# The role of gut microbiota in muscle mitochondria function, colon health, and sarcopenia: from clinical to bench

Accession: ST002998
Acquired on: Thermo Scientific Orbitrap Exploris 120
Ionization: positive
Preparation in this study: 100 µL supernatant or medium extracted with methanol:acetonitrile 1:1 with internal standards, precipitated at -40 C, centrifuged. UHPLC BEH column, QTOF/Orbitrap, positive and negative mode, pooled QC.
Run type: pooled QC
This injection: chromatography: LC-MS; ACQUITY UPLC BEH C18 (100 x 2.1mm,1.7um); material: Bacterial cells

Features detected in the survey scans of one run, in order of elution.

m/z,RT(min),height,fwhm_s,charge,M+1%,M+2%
717.1,1.64,2.4e6,21,-,-,-
340.0,1.64,2.3e6,12,-,-,-
231.1,1.64,2.2e6,3,-,-,-
287.1,1.64,1.9e6,3,-,-,-
156.1,1.64,1.9e6,4,-,-,-
709.1,1.64,1.9e6,12,-,-,-
285.0,1.64,1.2e6,11,-,-,-
184.1,1.64,1.0e6,3,-,-,-
309.1,1.64,7.4e5,3,-,-,-
176.0,1.64,5.2e5,3,-,-,-
198.1,1.64,4.5e5,3,-,-,-
158.1,1.65,2.7e6,4,-,-,-
214.1,1.65,2.0e6,7,-,-,-
912.5,1.65,1.8e6,5,1,44,-
311.1,1.65,1.4e6,3,1,18,-
301.2,1.65,1.2e6,3,-,-,-
230.1,1.65,1.2e6,9,-,-,-
453.3,1.65,8.2e5,9,-,-,-
335.2,1.65,7.6e5,3,-,-,-
289.1,1.65,5.5e5,5,-,-,-
512.3,1.65,5.0e5,7,-,-,-
1025.2,1.66,2.9e6,5,1,44,-
680.8,1.66,1.1e6,5,-,-,-
695.1,1.66,8.2e5,3,-,-,-
352.2,1.66,8.2e5,7,-,-,-
665.1,1.66,6.5e5,15,-,-,-
689.1,1.67,6.3e6,5,1,36,-
553.8,1.67,5.6e6,7,1,12,-
689.8,1.67,5.1e6,4,-,-,-
1024.7,1.67,3.7e6,5,1,53,10
465.8,1.67,3.6e6,11,-,-,-
511.8,1.67,1.6e6,14,-,-,-
1003.1,1.67,1.4e6,5,1,25,-
680.4,1.67,1.3e6,8,-,-,-
1003.7,1.67,1.3e6,7,-,-,-
680.1,1.67,1.3e6,8,1,36,-
886.5,1.67,1.2e6,4,1,74,-
865.1,1.67,1.2e6,8,-,-,-
1018.7,1.67,8.8e5,8,-,-,-
665.4,1.67,8.0e5,7,-,-,-
